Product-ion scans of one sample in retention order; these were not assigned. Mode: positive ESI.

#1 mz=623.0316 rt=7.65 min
[623.0334:100]
[558.0166:32]
[541.0067:13]
[540.0056:96]
[477.9893:37]
[475.9926:23]
[457.9819:6]
[455.9876:19]
[415.9711:16]
[413.9756:12]
[393.9704:19]
[353.9535:5]
[351.9603:8]
[331.9527:13]
[291.9404:5]
[289.9442:6]
[287.9457:5]
[269.9350:4]

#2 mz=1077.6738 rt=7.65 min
[1077.6732:100]
[1075.6548:8]
[1043.6760:6]
[990.5881:7]
[989.5818:11]
[933.5837:5]
[918.5716:11]
[917.5648:20]
[915.5826:9]
[899.5598:5]
[883.5496:6]
[773.4542:5]
[757.4438:6]
[756.4726:5]
[753.4652:7]
[615.3477:5]
[589.3321:6]
[443.2366:5]

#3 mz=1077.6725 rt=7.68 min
[1077.6714:100]
[1075.6598:9]
[1043.6692:8]
[990.5837:6]
[989.5817:13]
[933.5532:7]
[931.5740:6]
[918.5681:8]
[917.5615:16]
[915.5778:6]
[899.5547:5]
[883.5573:4]
[757.4493:6]
[753.4556:6]
[645.3655:5]
[589.3376:4]
[587.3534:6]
[333.2032:5]

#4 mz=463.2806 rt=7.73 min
[463.2803:100]
[445.3539:1]
[374.2342:2]
[373.2326:2]
[356.2252:8]
[356.1925:1]
[355.2224:53]
[335.2192:1]
[333.1987:1]
[285.0025:1]
[225.1312:2]
[221.1414:2]
[211.1507:2]
[159.1228:2]
[135.0839:2]
[128.0683:1]
[107.0895:3]
[97.1067:3]

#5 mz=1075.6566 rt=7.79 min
[1075.6573:100]
[989.5975:14]
[929.5815:13]
[917.5646:17]
[915.5564:22]
[771.4662:13]
[769.4460:12]
[755.4379:13]
[715.4404:15]
[701.3888:12]
[659.3768:11]
[655.3679:13]
[641.3654:12]
[619.3359:13]
[615.3618:12]
[587.3558:12]
[417.2265:11]
[349.1934:16]

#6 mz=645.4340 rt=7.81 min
[534.3515:12]
[533.3432:22]
[519.3267:16]
[515.2994:16]
[489.3159:20]
[367.2388:12]
[367.2070:26]
[349.1954:13]
[347.1841:17]
[333.2001:28]
[331.1856:16]
[317.2064:23]
[278.1121:15]
[277.1044:86]
[221.1140:23]
[220.1080:21]
[207.0991:100]
[205.1213:14]

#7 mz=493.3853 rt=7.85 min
[493.3865:100]
[452.3181:3]
[451.3076:3]
[436.3619:3]
[357.2413:3]
[355.2282:4]
[350.2307:3]
[324.2240:3]
[290.2236:3]
[282.3202:2]
[251.0874:3]
[248.2025:2]
[197.0957:2]
[184.0744:3]
[171.1252:2]
[170.1208:3]
[145.1064:3]
[109.1059:4]

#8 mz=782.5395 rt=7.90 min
[782.5406:23]
[764.5342:4]
[612.3690:7]
[583.3641:6]
[582.3639:5]
[554.3317:7]
[404.3102:8]
[390.2962:14]
[330.1518:5]
[320.2566:17]
[313.1259:6]
[312.1183:8]
[203.0530:19]
[202.0468:6]
[201.0382:23]
[185.0792:4]
[185.0435:6]
[184.0750:100]

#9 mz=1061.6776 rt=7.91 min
[1061.6803:100]
[1059.6567:25]
[975.6047:19]
[916.5895:15]
[902.5646:14]
[901.5632:24]
[813.5006:13]
[731.4609:11]
[701.4633:11]
[629.3643:16]
[617.3723:12]
[603.3405:13]
[559.3209:13]
[421.1872:10]
[365.1893:16]
[335.2190:13]
[277.2234:12]
[255.1628:12]

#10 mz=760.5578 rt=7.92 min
[546.4896:8]
[308.2570:15]
[292.2636:15]
[291.2461:8]
[290.2478:23]
[278.2501:11]
[275.2372:12]
[274.2524:19]
[273.2202:14]
[272.2579:37]
[261.2222:8]
[257.2270:15]
[185.0799:9]
[184.0758:100]
[156.1050:16]
[145.1046:8]
[138.0946:36]
[126.0963:10]

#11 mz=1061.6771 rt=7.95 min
[1061.6826:100]
[1059.6636:47]
[1027.6663:14]
[975.6161:16]
[973.5872:15]
[971.5817:26]
[902.5640:19]
[901.5644:37]
[899.5573:16]
[813.4793:18]
[771.4683:12]
[757.4670:12]
[717.4447:19]
[715.4495:13]
[643.3752:14]
[589.3314:14]
[517.2841:14]
[333.2010:14]

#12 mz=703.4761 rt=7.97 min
[616.3914:32]
[615.3855:100]
[598.3777:19]
[597.3750:42]
[528.3008:29]
[527.2963:95]
[503.2975:37]
[486.2934:38]
[463.2661:36]
[391.2452:30]
[375.1747:19]
[351.1757:24]
[335.2188:46]
[317.2098:19]
[303.1565:39]
[247.1301:37]
[223.1313:23]
[209.1163:28]

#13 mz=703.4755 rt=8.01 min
[616.3867:14]
[615.3846:42]
[597.3744:18]
[575.3547:46]
[557.3455:19]
[527.2947:14]
[488.2685:28]
[487.2653:100]
[475.2675:16]
[464.2672:13]
[463.2658:49]
[446.2633:27]
[445.2518:17]
[391.2432:15]
[335.2184:20]
[335.1460:15]
[263.1255:16]
[207.1012:22]

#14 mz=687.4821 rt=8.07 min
[669.4661:20]
[600.4003:22]
[599.3951:18]
[598.3915:9]
[560.3569:28]
[559.3602:100]
[547.3591:10]
[447.2684:28]
[407.2299:10]
[375.2508:10]
[373.2298:10]
[343.2202:10]
[323.1450:17]
[319.2250:11]
[263.1292:11]
[245.1403:11]
[207.0996:14]
[184.0745:12]

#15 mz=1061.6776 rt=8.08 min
[1061.6776:100]
[1059.6681:30]
[975.5924:15]
[974.5867:28]
[973.5884:63]
[755.4648:12]
[737.4512:10]
[631.3651:12]
[629.3657:15]
[611.3550:13]
[589.3560:12]
[589.3277:11]
[587.3524:12]
[557.3531:11]
[517.2783:12]
[405.2246:11]
[335.2180:11]
[333.1986:20]

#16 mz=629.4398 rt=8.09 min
[629.4337:13]
[612.4408:9]
[542.3522:25]
[541.3494:76]
[505.3456:9]
[502.3287:8]
[501.3162:24]
[500.3447:16]
[389.2261:14]
[375.2121:12]
[335.2178:30]
[333.2033:14]
[318.2102:16]
[317.2070:100]
[291.1178:13]
[247.1305:37]
[233.1155:30]
[207.0994:31]

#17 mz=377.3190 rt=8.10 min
[377.3192:63]
[375.3055:6]
[253.1949:6]
[252.1879:5]
[251.1795:7]
[211.1494:7]
[197.1337:9]
[195.1189:5]
[185.1363:5]
[183.1183:5]
[171.1197:7]
[160.1231:9]
[159.1198:53]
[158.1073:12]
[157.1039:100]
[149.1350:12]
[142.0818:8]
[107.0907:6]

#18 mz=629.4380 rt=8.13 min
[629.4448:19]
[611.4233:18]
[542.3508:22]
[541.3481:48]
[502.3196:30]
[501.3185:65]
[500.3461:20]
[389.2285:18]
[335.2200:23]
[333.2022:26]
[318.2134:15]
[317.2079:100]
[277.2204:12]
[261.1447:16]
[247.1310:23]
[235.1333:14]
[221.1137:12]
[207.1015:29]

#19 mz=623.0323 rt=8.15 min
[623.0317:100]
[558.0165:29]
[541.0084:11]
[540.0058:98]
[478.9896:5]
[477.9875:38]
[475.9935:20]
[457.9839:6]
[455.9872:19]
[415.9739:12]
[413.9755:18]
[393.9692:19]
[353.9569:5]
[351.9588:9]
[331.9535:13]
[291.9402:5]
[289.9419:7]
[287.9454:5]

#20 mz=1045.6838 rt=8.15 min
[1045.6841:100]
[1043.6757:13]
[959.6132:12]
[958.5920:30]
[957.5904:64]
[885.5684:21]
[867.5693:12]
[797.4827:13]
[773.4786:12]
[771.4678:13]
[755.4654:15]
[629.3644:18]
[613.3665:11]
[573.3728:11]
[559.3264:10]
[557.3368:11]
[335.2162:12]
[333.2011:13]

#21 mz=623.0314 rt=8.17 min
[623.0320:88]
[558.0171:32]
[541.0104:11]
[540.0052:100]
[478.9887:5]
[477.9891:41]
[475.9931:26]
[457.9795:7]
[455.9867:23]
[415.9722:17]
[413.9777:16]
[395.9674:5]
[393.9702:24]
[351.9593:10]
[331.9529:14]
[290.9269:4]
[289.9436:7]
[287.9480:5]

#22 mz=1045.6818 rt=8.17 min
[1045.6860:100]
[959.5959:10]
[958.5876:31]
[957.5885:39]
[885.5710:18]
[867.5611:11]
[797.4877:10]
[755.4852:10]
[725.4674:10]
[715.4642:13]
[701.4677:11]
[643.3719:11]
[631.3831:9]
[629.3641:10]
[613.3749:9]
[585.3360:10]
[389.2244:10]
[333.2033:9]

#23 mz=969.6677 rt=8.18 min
[505.3516:20]
[291.1975:26]
[277.2163:61]
[275.1993:100]
[261.2266:28]
[247.2046:20]
[241.1963:22]
[229.1463:29]
[227.1294:23]
[209.1162:28]
[177.1299:33]
[173.1165:32]
[149.0996:23]
[145.1036:20]
[135.1220:23]
[125.0996:24]
[121.1045:38]
[109.1065:32]

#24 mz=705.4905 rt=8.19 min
[618.4075:39]
[617.4018:100]
[487.2692:38]
[463.2672:69]
[446.2613:28]
[445.2559:35]
[391.2441:22]
[375.1782:22]
[362.1704:22]
[351.1787:41]
[335.2167:29]
[311.1465:39]
[295.1503:23]
[267.1180:25]
[223.1322:76]
[211.0586:58]
[184.0742:47]
[139.0390:26]

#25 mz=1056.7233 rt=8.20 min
[973.5848:65]
[933.5587:100]
[901.5614:54]
[773.4468:93]
[755.4576:49]
[753.4556:55]
[629.3600:47]
[627.3499:43]
[613.3410:41]
[333.2053:39]
[277.2155:55]
[275.2002:45]
[241.1446:51]
[163.1152:50]
[161.1358:60]
[151.1129:43]
[147.1185:50]
[121.1036:52]

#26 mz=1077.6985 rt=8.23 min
[1077.6942:100]
[1075.6678:22]
[990.6127:24]
[989.6108:39]
[917.5811:30]
[905.5630:35]
[829.5062:23]
[746.4591:21]
[677.3857:22]
[631.3628:21]
[615.3425:26]
[603.3431:30]
[589.3317:26]
[577.3253:27]
[564.6401:46]
[515.3282:23]
[251.1273:25]
[121.1051:23]

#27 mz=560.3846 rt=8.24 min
[517.3381:2]
[516.3345:6]
[515.3275:17]
[461.2726:3]
[460.2651:14]
[459.2648:42]
[406.2114:2]
[405.2116:4]
[404.2059:23]
[403.2030:100]
[348.1392:7]
[347.1402:41]
[291.0773:13]
[255.1935:2]
[215.0521:3]
[197.0358:3]
[187.1109:2]
[173.1350:2]

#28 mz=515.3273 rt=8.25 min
[460.2738:3]
[459.2676:22]
[405.2060:4]
[404.2078:23]
[403.2019:100]
[348.1448:15]
[348.0817:2]
[347.1393:85]
[339.1967:3]
[292.0783:13]
[291.0770:50]
[271.1065:4]
[253.1006:7]
[215.0499:11]
[197.0360:15]
[157.0978:3]
[141.0530:3]
[99.0232:3]

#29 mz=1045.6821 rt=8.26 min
[1045.6804:100]
[1043.6705:73]
[958.5957:20]
[957.5911:37]
[956.5796:27]
[955.5772:56]
[917.5654:15]
[885.5693:19]
[883.5692:16]
[773.4897:15]
[771.4705:19]
[757.4661:15]
[755.4707:16]
[741.4545:16]
[717.4521:15]
[603.3549:17]
[573.3398:16]
[333.2036:15]

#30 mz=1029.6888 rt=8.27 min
[1029.6958:100]
[1027.6946:50]
[1027.6656:45]
[942.5959:17]
[941.5967:53]
[939.5795:32]
[885.5719:38]
[883.5765:18]
[867.5599:17]
[756.4706:17]
[755.4661:18]
[731.4557:19]
[645.3995:18]
[643.3863:19]
[557.3392:17]
[335.2151:23]
[303.2287:21]
[277.2181:17]

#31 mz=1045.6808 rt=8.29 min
[1045.6829:100]
[1043.6620:78]
[958.5977:20]
[957.5925:36]
[956.5768:16]
[955.5789:29]
[917.5723:15]
[885.5671:17]
[884.5731:15]
[883.5555:18]
[881.5714:17]
[795.4789:19]
[773.4838:16]
[755.4921:15]
[729.4592:18]
[699.4345:22]
[645.3644:16]
[333.2041:20]

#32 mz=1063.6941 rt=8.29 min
[1063.6941:100]
[1061.6868:15]
[975.6025:10]
[933.5646:6]
[917.5941:6]
[904.5836:8]
[903.5820:14]
[901.6024:7]
[801.4831:7]
[743.4770:6]
[729.4477:7]
[699.4419:5]
[629.3682:6]
[615.3442:6]
[589.3357:7]
[587.3555:6]
[389.2295:5]
[333.2023:6]

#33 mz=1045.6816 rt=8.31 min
[1043.6689:100]
[958.6005:38]
[957.5883:55]
[955.5785:28]
[918.5634:33]
[917.5510:40]
[883.5735:31]
[797.4885:35]
[767.4679:27]
[756.4777:32]
[753.4594:27]
[741.4496:31]
[737.4632:28]
[715.4472:25]
[683.4453:27]
[557.3442:28]
[277.2143:37]
[229.1429:26]

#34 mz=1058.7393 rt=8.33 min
[1058.7369:41]
[903.5803:100]
[901.5967:45]
[603.3540:44]
[587.3502:46]
[277.2148:53]
[275.1999:56]
[259.2050:43]
[241.1452:59]
[229.1441:38]
[193.1211:41]
[161.1358:41]
[155.1096:40]
[147.1219:50]
[139.1154:43]
[137.1010:38]
[121.1053:61]
[109.1063:38]

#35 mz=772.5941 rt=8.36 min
[592.5331:7]
[574.5152:13]
[556.5092:8]
[410.3665:5]
[301.2923:13]
[300.2893:54]
[293.2511:5]
[292.2630:26]
[290.2492:7]
[282.2809:5]
[280.2622:10]
[275.2381:33]
[274.2508:24]
[257.2274:16]
[247.2416:9]
[245.2272:6]
[184.0749:100]
[138.0954:12]

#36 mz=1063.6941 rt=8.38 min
[1063.6931:100]
[1061.6854:44]
[903.5829:30]
[901.5775:32]
[773.4379:31]
[763.4414:21]
[742.4670:18]
[741.4547:30]
[715.4384:20]
[643.3741:25]
[641.3655:18]
[629.3582:30]
[613.3373:22]
[603.3495:19]
[589.3449:27]
[587.3532:28]
[573.3369:20]
[443.2383:19]

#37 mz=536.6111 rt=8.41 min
[536.6111:100]
[534.5947:2]
[497.3156:1]
[496.3004:6]
[495.2994:20]
[495.2344:1]
[418.2564:1]
[417.2593:1]
[363.1970:1]
[362.1924:2]
[361.1891:1]
[306.1319:1]
[305.1323:1]
[284.3314:3]
[282.2774:1]

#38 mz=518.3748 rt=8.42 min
[474.3227:4]
[473.3165:13]
[419.2604:1]
[418.2571:10]
[417.2543:41]
[363.1964:3]
[362.1953:22]
[361.1919:100]
[306.1307:6]
[305.1286:27]
[249.0666:6]

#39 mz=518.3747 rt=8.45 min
[516.4374:2]
[515.3882:2]
[474.3235:3]
[473.3191:16]
[418.2560:14]
[417.2545:41]
[363.2106:3]
[362.1941:27]
[361.1942:100]
[307.1246:2]
[306.1340:6]
[305.1283:30]
[250.0732:2]
[249.0732:8]
[217.1260:2]
[178.1757:2]
[177.1709:3]
[123.1186:2]

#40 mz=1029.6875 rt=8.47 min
[1029.6876:100]
[1027.6844:41]
[943.6193:21]
[942.5966:34]
[941.6008:52]
[940.5916:25]
[939.5766:29]
[901.5567:21]
[870.5783:23]
[869.5750:47]
[851.5645:24]
[781.4796:42]
[757.4855:27]
[739.4832:23]
[717.4540:31]
[699.4416:23]
[629.3663:33]
[335.2192:30]

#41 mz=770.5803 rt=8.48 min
[590.5094:8]
[572.5015:5]
[438.3570:11]
[421.3557:5]
[420.3477:21]
[402.3365:4]
[308.2591:5]
[300.2889:12]
[291.2321:7]
[290.2475:22]
[282.2754:6]
[278.2500:5]
[273.2208:16]
[245.2248:5]
[184.0739:100]
[156.1042:9]
[138.0941:24]
[119.0885:5]

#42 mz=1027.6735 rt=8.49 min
[1027.6736:100]
[941.5992:48]
[940.5797:44]
[939.5884:64]
[901.5822:30]
[869.5732:30]
[853.5151:29]
[781.4911:44]
[755.4689:33]
[741.4541:59]
[723.4426:30]
[715.4390:28]
[699.4683:31]
[629.3665:68]
[617.3688:28]
[589.3583:29]
[557.3408:28]
[149.1346:33]

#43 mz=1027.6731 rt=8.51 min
[1027.6730:100]
[941.5956:49]
[940.5845:37]
[939.5780:57]
[899.5493:26]
[781.4868:35]
[757.4603:29]
[741.4565:40]
[739.4759:30]
[729.4669:27]
[725.4530:24]
[629.3680:41]
[589.3407:26]
[587.3540:25]
[573.3690:26]
[557.3112:25]
[536.6121:49]
[335.2197:28]

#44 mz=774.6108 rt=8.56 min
[595.5538:10]
[594.5408:27]
[577.5418:9]
[576.5364:21]
[558.5265:15]
[410.3590:6]
[312.2892:7]
[301.2903:8]
[300.2871:33]
[295.2844:8]
[294.2778:40]
[282.2773:18]
[277.2548:21]
[276.2675:54]
[259.2433:28]
[205.1949:8]
[185.0784:7]
[184.0757:100]

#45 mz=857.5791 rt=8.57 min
[857.5749:23]
[811.5735:14]
[770.4859:16]
[729.4570:25]
[642.3766:25]
[641.3662:45]
[629.3668:19]
[617.3721:38]
[599.3693:19]
[430.3804:21]
[429.3708:100]
[417.2194:21]
[411.3558:20]
[395.2462:16]
[393.3468:18]
[193.1298:20]
[173.0954:20]
[131.0902:15]

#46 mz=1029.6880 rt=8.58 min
[1029.6902:69]
[1027.6760:16]
[943.6117:24]
[942.6024:52]
[941.5997:100]
[923.5833:26]
[907.5919:16]
[854.5124:23]
[853.5092:64]
[757.4819:20]
[739.4705:20]
[629.3701:16]
[627.3889:15]
[557.3472:17]
[445.2583:17]
[433.2570:15]
[335.2206:30]
[333.2036:20]

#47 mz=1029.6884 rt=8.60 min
[1029.6893:87]
[943.6124:17]
[942.6009:48]
[941.5967:100]
[923.5900:26]
[854.5069:21]
[853.5110:43]
[835.4998:18]
[811.5734:18]
[781.4890:17]
[757.4869:18]
[755.4728:28]
[683.4457:16]
[629.3665:16]
[571.3600:19]
[335.2174:29]
[333.2018:23]
[317.2096:22]

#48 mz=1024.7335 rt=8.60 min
[941.6033:99]
[853.5120:41]
[335.2229:36]
[278.2193:36]
[277.2162:99]
[275.2027:50]
[261.2238:100]
[259.2072:50]
[243.2135:46]
[175.1495:45]
[163.1507:36]
[161.1394:43]
[149.1371:62]
[147.1189:66]
[139.1156:45]
[135.1194:38]
[133.1043:44]
[109.1061:37]

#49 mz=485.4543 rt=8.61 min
[431.2766:12]
[376.2079:22]
[375.2061:100]
[320.1518:7]
[319.1454:70]
[263.0842:36]
[237.2259:8]
[219.2109:19]
[192.1861:6]
[191.1775:7]
[187.0557:5]
[163.1520:7]
[153.1328:7]
[149.1346:31]
[139.1143:9]
[135.1226:7]
[121.1069:10]
[99.0877:5]

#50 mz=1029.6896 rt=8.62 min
[1029.6879:64]
[943.6064:22]
[942.6035:59]
[941.6001:100]
[923.5901:20]
[854.5131:19]
[853.5114:39]
[795.5037:21]
[782.4926:18]
[781.4890:34]
[757.4841:19]
[755.4794:15]
[739.4761:14]
[669.3961:22]
[643.3814:15]
[629.3671:19]
[613.3719:13]
[335.2175:17]

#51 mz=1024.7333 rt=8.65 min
[941.6057:63]
[629.3646:51]
[557.3396:34]
[335.2209:36]
[277.2164:60]
[261.2216:100]
[243.2119:37]
[163.1517:37]
[161.1364:46]
[159.1194:34]
[151.1140:34]
[149.1396:35]
[147.1194:34]
[135.1210:40]
[133.1040:44]
[121.1041:36]
[109.1075:56]
[95.0919:42]

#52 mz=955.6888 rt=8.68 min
[505.3531:24]
[351.2517:39]
[315.2275:24]
[293.2137:26]
[277.2157:100]
[276.2036:22]
[275.2052:33]
[261.2231:38]
[259.2035:38]
[229.1423:29]
[177.1284:24]
[173.1212:38]
[163.1135:31]
[161.1374:26]
[147.1153:24]
[135.1215:36]
[111.0874:25]
[109.1044:27]

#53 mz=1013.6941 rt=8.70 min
[1013.6935:100]
[927.6187:22]
[926.6065:46]
[925.6023:85]
[907.5954:15]
[869.5825:15]
[867.6002:17]
[853.5789:25]
[851.5915:15]
[837.5137:18]
[781.5020:17]
[765.4870:18]
[755.4984:16]
[741.4905:27]
[701.4549:20]
[685.4614:14]
[629.3650:14]
[335.2174:17]

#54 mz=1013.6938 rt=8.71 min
[1013.6905:100]
[926.6082:45]
[925.6055:83]
[885.5835:21]
[867.5948:22]
[854.5872:19]
[853.5814:32]
[851.5882:22]
[837.5141:18]
[781.4863:20]
[741.4934:27]
[739.4725:26]
[701.4595:34]
[685.4612:24]
[683.4472:19]
[629.3649:31]
[335.2189:19]
[333.2038:22]

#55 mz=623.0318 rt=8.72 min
[623.0319:98]
[620.7075:6]
[558.0170:32]
[541.0067:12]
[540.0059:100]
[477.9899:38]
[475.9923:23]
[457.9824:6]
[455.9875:19]
[415.9718:14]
[413.9767:15]
[393.9703:23]
[353.9566:6]
[351.9595:10]
[333.9493:5]
[331.9532:12]
[289.9418:7]
[287.9480:5]

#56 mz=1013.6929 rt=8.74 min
[1013.6942:100]
[1011.6768:41]
[926.6089:31]
[925.6056:49]
[924.5897:28]
[923.5832:55]
[885.5696:67]
[853.5865:26]
[851.5714:24]
[797.4852:24]
[773.4845:23]
[755.4666:21]
[741.4612:41]
[739.4733:28]
[725.4629:32]
[701.4524:29]
[629.3729:29]
[589.3387:20]

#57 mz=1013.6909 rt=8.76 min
[1013.6978:100]
[1011.6708:87]
[926.6052:31]
[925.6029:62]
[924.5856:50]
[923.5945:50]
[885.5796:53]
[883.5617:28]
[851.5621:33]
[743.4697:29]
[741.4637:30]
[725.4545:33]
[701.4585:37]
[700.4494:32]
[699.4435:29]
[683.4662:28]
[629.3718:32]
[557.3430:35]

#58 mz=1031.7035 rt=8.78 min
[1031.7030:100]
[1029.7020:12]
[945.6235:14]
[944.6201:57]
[943.6137:92]
[813.5759:12]
[813.4808:13]
[783.5004:19]
[769.4803:15]
[755.4783:17]
[699.4529:15]
[683.4515:13]
[629.3686:17]
[605.3643:11]
[587.3529:15]
[389.2299:15]
[335.2206:16]
[333.2070:13]

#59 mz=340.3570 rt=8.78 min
[340.3564:100]
[338.3411:55]
[326.3482:1]
[325.2142:1]
[303.2951:3]
[281.3105:1]
[268.2699:1]
[187.1971:1]
[156.1435:1]
[142.1271:3]
[139.1515:1]
[130.1321:1]
[126.0967:1]
[116.1063:3]
[114.0839:1]
[102.0967:6]
[100.0853:2]

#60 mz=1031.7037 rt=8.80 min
[1031.7028:100]
[945.6210:13]
[944.6191:41]
[943.6123:70]
[872.5956:11]
[871.5970:15]
[853.5795:12]
[813.4799:12]
[783.4971:20]
[755.4733:12]
[741.4713:12]
[699.4676:11]
[643.3793:11]
[630.3712:11]
[629.3652:20]
[587.3630:11]
[405.2246:16]
[389.2298:12]

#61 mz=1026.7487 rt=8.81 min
[943.6049:100]
[813.4896:35]
[629.3636:37]
[545.3524:31]
[501.3524:30]
[389.2268:42]
[335.2195:37]
[277.2154:58]
[263.2347:33]
[261.2181:55]
[259.2054:57]
[243.2114:41]
[173.1346:30]
[161.1374:41]
[133.1059:34]
[121.1055:63]
[109.1070:49]
[95.0904:37]

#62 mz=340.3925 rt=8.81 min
[340.3907:100]
[338.3435:17]
[300.1539:2]
[256.2588:3]
[228.2362:2]
[191.1051:1]
[190.9928:2]
[184.0742:2]
[180.1813:2]
[163.1542:2]
[113.0700:2]
[107.0947:3]
[95.0522:2]

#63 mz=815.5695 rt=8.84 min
[521.3568:27]
[503.3489:17]
[489.3523:18]
[437.2563:16]
[429.3002:17]
[383.2402:20]
[277.2162:100]
[275.2009:36]
[247.2061:18]
[229.1444:22]
[184.0752:31]
[173.1218:33]
[161.1360:18]
[155.1063:15]
[135.1206:40]
[123.1210:21]
[111.0865:26]
[109.1035:26]

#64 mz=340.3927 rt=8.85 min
[340.3919:100]
[338.3416:7]
[297.3197:2]
[256.2549:1]
[249.8602:2]
[186.1854:2]
[172.1779:3]
[151.1531:1]
[135.1233:1]
[134.1046:1]
[128.1369:1]
[118.0731:1]
[116.1144:2]
[111.1167:2]
[107.0894:1]
[100.0837:2]
[97.1074:1]
[97.0694:1]

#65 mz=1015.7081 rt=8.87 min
[1015.7015:100]
[1013.6887:31]
[928.6195:30]
[927.6149:75]
[925.6109:26]
[886.5690:15]
[885.5717:19]
[867.5634:14]
[855.5921:16]
[797.4724:18]
[743.5082:15]
[741.4863:19]
[702.4844:15]
[701.4606:22]
[685.3923:21]
[617.3655:16]
[614.3818:16]
[557.3426:17]

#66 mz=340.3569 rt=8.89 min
[340.3564:100]
[338.3418:3]
[312.3199:1]
[256.2602:1]
[214.2180:3]
[200.2014:2]
[186.1898:1]
[172.1693:1]
[170.1663:1]
[158.1564:2]
[151.1543:1]
[144.1393:1]
[130.1275:2]
[117.1160:1]
[116.1090:1]
[114.0946:1]
[102.0957:9]
[97.1089:2]

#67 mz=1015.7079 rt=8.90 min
[1015.7092:100]
[1013.6896:25]
[927.6227:49]
[926.6039:16]
[925.5995:21]
[887.5835:19]
[885.5737:35]
[856.5938:15]
[855.5870:20]
[798.4922:18]
[797.4835:24]
[743.4816:16]
[742.4683:15]
[741.4637:22]
[726.4612:16]
[701.4626:17]
[629.3641:20]
[613.3729:16]

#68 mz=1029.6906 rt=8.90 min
[1029.6844:100]
[942.6017:46]
[941.6044:63]
[853.5047:32]
[807.4897:32]
[757.4743:34]
[739.4750:57]
[725.4940:44]
[725.4310:32]
[723.4796:31]
[669.4064:30]
[617.3693:33]
[601.3724:46]
[589.3585:39]
[587.3556:29]
[487.2643:43]
[445.2555:45]
[335.2203:47]

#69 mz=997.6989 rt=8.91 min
[997.7049:70]
[980.6972:20]
[910.6202:55]
[909.6084:100]
[891.5997:32]
[867.5699:15]
[822.5356:16]
[821.5186:28]
[797.5219:15]
[779.5034:16]
[757.4900:28]
[740.4808:20]
[728.4769:15]
[685.4686:27]
[589.3795:17]
[517.3577:16]
[375.2491:15]
[335.2180:24]

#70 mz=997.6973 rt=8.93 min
[997.6933:96]
[910.5973:53]
[909.6070:100]
[891.5955:28]
[869.5837:32]
[851.5672:24]
[822.5334:31]
[821.5207:34]
[781.4817:33]
[758.5034:24]
[757.4861:40]
[727.4734:38]
[685.4571:23]
[667.4498:34]
[629.3622:22]
[505.2691:32]
[433.2538:28]
[335.2186:39]

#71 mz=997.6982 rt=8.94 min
[997.6989:85]
[995.6810:28]
[979.6849:21]
[911.6052:29]
[910.6115:79]
[909.6109:100]
[891.5999:36]
[870.5852:30]
[869.5751:47]
[851.5612:27]
[821.5154:29]
[781.4855:21]
[758.4899:29]
[757.4967:53]
[667.4549:21]
[597.3755:21]
[517.3386:22]
[335.2212:39]

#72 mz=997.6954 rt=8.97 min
[997.7046:68]
[995.6824:38]
[912.6397:20]
[911.6161:21]
[910.6183:37]
[909.6064:100]
[908.6094:27]
[907.5873:35]
[870.5688:20]
[869.5771:46]
[867.5859:22]
[797.5194:39]
[796.5796:22]
[769.4928:24]
[757.4876:41]
[725.4650:25]
[433.2534:43]
[335.2139:63]

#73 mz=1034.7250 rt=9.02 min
[1034.7311:100]
[904.5781:37]
[903.5832:73]
[885.5616:22]
[873.6066:43]
[871.6290:26]
[783.4985:27]
[773.4550:24]
[757.4582:26]
[744.4901:28]
[743.4685:30]
[729.4631:31]
[725.4688:24]
[713.4596:25]
[629.3559:22]
[573.3696:22]
[335.2199:22]
[319.2118:24]

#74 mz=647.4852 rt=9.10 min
[630.4708:9]
[629.4753:14]
[589.4809:11]
[560.3959:28]
[559.3954:100]
[518.3900:10]
[507.3659:13]
[463.3347:13]
[421.2899:9]
[410.2851:8]
[408.2806:15]
[407.2746:26]
[391.2457:9]
[335.2226:9]
[313.2752:16]
[247.1254:9]
[211.0575:32]
[198.0560:12]

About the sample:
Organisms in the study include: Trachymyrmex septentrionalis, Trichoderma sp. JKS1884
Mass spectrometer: maXis
Run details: treatment: PBS control; time: day 2; material: fungus garden; extract: dichloromethane:methanol 2:1
Study: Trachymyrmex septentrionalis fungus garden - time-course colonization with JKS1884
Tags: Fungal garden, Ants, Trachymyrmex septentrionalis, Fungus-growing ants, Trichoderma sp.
